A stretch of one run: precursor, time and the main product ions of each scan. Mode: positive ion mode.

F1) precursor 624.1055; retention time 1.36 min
208.022 (9)
270.026 (8)
385.063 (16)
403.075 (12)
429.052 (11)
447.059 (19)
475.993 (11)
477.987 (9)
540.000 (18)
622.020 (100)

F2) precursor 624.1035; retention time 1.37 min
208.023 (10)
226.034 (13)
385.064 (24)
403.076 (9)
429.049 (13)
447.059 (24)
477.973 (10)
540.000 (18)
558.019 (8)
622.019 (100)

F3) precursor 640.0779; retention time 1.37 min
267.988 (22)
383.026 (100)
384.030 (23)
401.038 (23)
427.016 (65)
428.019 (15)
444.021 (32)
445.025 (97)
446.024 (22)
463.029 (18)

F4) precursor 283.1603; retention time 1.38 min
107.034 (25)
135.028 (100)
136.036 (24)
153.038 (44)
183.107 (41)
202.047 (80)
220.054 (59)
238.064 (31)
248.051 (55)
283.160 (93)

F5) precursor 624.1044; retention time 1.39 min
252.015 (8)
270.022 (16)
368.059 (8)
385.063 (21)
403.075 (10)
429.050 (11)
447.064 (13)
475.986 (8)
539.998 (24)
622.018 (100)

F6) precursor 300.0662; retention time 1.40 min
120.040 (15)
134.058 (14)
135.030 (14)
136.035 (15)
148.037 (100)
166.047 (55)
178.047 (19)
189.054 (12)
208.023 (12)
222.071 (12)

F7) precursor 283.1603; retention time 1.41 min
135.029 (100)
136.037 (47)
153.040 (66)
174.052 (39)
183.111 (40)
202.045 (89)
220.057 (79)
248.052 (73)
266.061 (31)
283.159 (80)

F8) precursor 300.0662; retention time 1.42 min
120.042 (26)
135.029 (15)
136.037 (13)
142.084 (13)
148.036 (100)
166.046 (47)
178.044 (11)
186.084 (15)
208.028 (13)
236.054 (11)

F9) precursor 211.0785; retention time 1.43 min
96.041 (13)
108.044 (52)
110.060 (12)
111.073 (12)
136.038 (100)
137.044 (13)
139.035 (22)
147.090 (21)
178.045 (97)
196.055 (20)

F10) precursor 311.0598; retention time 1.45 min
108.042 (22)
136.037 (51)
136.075 (20)
152.067 (16)
178.046 (100)
190.015 (32)
196.053 (61)
208.022 (37)
223.998 (22)
226.033 (38)

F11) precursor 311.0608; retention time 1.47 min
108.043 (34)
136.037 (86)
166.014 (21)
178.046 (100)
190.013 (38)
196.054 (38)
208.025 (69)
209.025 (21)
223.994 (19)
226.036 (45)

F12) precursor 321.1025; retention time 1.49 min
136.038 (23)
148.039 (17)
178.047 (16)
226.044 (37)
231.072 (15)
243.069 (18)
285.083 (44)
302.039 (19)
303.090 (100)
321.105 (18)

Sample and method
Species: Homo sapiens
Mass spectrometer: maXis
Study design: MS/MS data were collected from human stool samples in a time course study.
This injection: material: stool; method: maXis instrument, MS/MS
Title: Human Stool Study from Human Stool
Tags: Human, Time Course, Stool
